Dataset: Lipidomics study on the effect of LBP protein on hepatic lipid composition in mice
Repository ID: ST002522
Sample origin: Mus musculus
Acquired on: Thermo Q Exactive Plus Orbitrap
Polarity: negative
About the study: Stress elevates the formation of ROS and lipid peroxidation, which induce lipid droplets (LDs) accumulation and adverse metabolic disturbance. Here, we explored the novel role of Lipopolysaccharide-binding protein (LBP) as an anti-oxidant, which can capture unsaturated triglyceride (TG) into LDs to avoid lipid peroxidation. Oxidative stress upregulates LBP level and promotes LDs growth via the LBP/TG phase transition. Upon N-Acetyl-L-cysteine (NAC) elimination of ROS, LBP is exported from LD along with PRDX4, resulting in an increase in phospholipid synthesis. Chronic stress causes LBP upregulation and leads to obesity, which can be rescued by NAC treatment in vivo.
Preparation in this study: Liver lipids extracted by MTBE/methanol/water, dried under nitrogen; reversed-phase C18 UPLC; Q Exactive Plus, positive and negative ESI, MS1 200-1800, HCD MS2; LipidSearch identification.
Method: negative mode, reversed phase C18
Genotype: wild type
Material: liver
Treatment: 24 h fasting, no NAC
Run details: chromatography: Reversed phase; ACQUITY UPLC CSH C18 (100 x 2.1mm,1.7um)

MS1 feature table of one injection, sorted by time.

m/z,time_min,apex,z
401.881,0.83,1.3e5,1
222.840,0.83,1.3e5,-
216.853,0.83,1.3e5,-
358.826,0.83,1.2e5,1
297.782,0.83,1.0e5,-
385.886,0.83,1.0e5,-
283.781,0.83,9.4e4,-
517.801,0.83,7.2e4,1
400.939,0.83,7.0e4,1
301.955,0.83,5.8e4,-
260.898,0.85,9.2e4,-
443.823,0.87,1.2e5,-
219.832,0.87,1.0e5,-
293.870,0.87,9.9e4,1
445.820,0.87,8.8e4,-
277.874,0.87,7.6e4,-
234.820,0.89,3.4e5,-
236.817,0.89,1.2e5,-
235.820,0.89,6.0e4,-
205.839,0.92,9.2e5,-
261.775,0.92,6.9e5,-
323.811,0.92,5.2e5,-
285.856,0.92,8.9e4,-
330.047,0.94,8.4e5,-
212.910,0.94,5.1e5,-
492.110,0.94,2.6e5,-
418.001,0.94,2.5e5,-
299.919,0.94,2.1e5,-
267.944,0.94,2.1e5,-
360.998,0.94,1.3e5,-
248.957,0.96,1.1e6,-
306.058,0.96,1.1e6,-
311.009,0.96,8.5e5,-
512.269,0.96,5.7e5,1
252.949,0.96,5.7e5,-
392.088,0.96,2.5e5,-
327.023,0.96,2.3e5,-
431.112,0.96,2.3e5,-
249.022,0.96,2.0e5,-
228.051,0.96,1.5e5,-
377.070,0.96,1.3e5,-
223.932,0.96,1.2e5,-
321.044,0.96,8.4e4,-
253.965,0.96,8.4e4,-
205.922,0.96,6.0e4,-
395.096,0.98,9.2e5,-
234.956,0.98,9.1e5,-
293.049,0.98,8.3e5,-
245.043,0.98,7.9e5,-
323.059,0.98,6.1e5,-
404.966,0.98,6.0e5,-
276.041,0.98,5.5e5,-
406.963,0.98,5.2e5,-
217.029,0.98,4.9e5,-
262.129,0.98,4.1e5,-
218.103,0.98,4.0e5,-
286.978,0.98,3.5e5,-
320.008,0.98,2.8e5,-
247.040,0.98,2.8e5,-
401.051,0.98,2.6e5,-
380.065,0.98,2.5e5,-
308.992,0.98,2.5e5,-
208.984,0.98,2.2e5,-
282.084,0.98,2.2e5,-
248.114,0.98,1.9e5,-
302.066,0.98,1.8e5,-
347.059,0.98,1.8e5,-
225.061,0.98,1.8e5,-
397.116,0.98,1.7e5,-
381.066,0.98,1.7e5,-
286.060,0.98,1.4e5,-
272.054,0.98,1.3e5,-
366.014,0.98,1.3e5,-
209.066,0.98,1.2e5,-
369.049,0.98,1.2e5,-
414.070,0.98,1.2e5,-
355.260,0.98,1.1e5,-
354.138,0.98,1.0e5,-
375.131,0.98,1.0e5,-
237.091,0.98,1.0e5,-
433.975,0.98,9.6e4,-
300.036,0.98,8.3e4,-
244.119,0.98,6.7e4,-
325.041,1.00,1.0e6,-
311.050,1.00,5.0e5,-
335.061,1.00,4.7e5,-
345.097,1.00,4.6e5,-
362.121,1.00,3.4e5,-
518.179,1.00,3.3e5,-
341.015,1.00,3.1e5,-
474.147,1.00,3.1e5,-
564.169,1.00,3.1e5,-
440.163,1.00,2.9e5,-
313.996,1.00,2.9e5,-
734.275,1.00,2.8e5,1
366.109,1.00,2.7e5,-
350.015,1.00,2.7e5,-
598.154,1.00,2.7e5,-
304.071,1.00,2.6e5,-
334.082,1.00,2.3e5,-
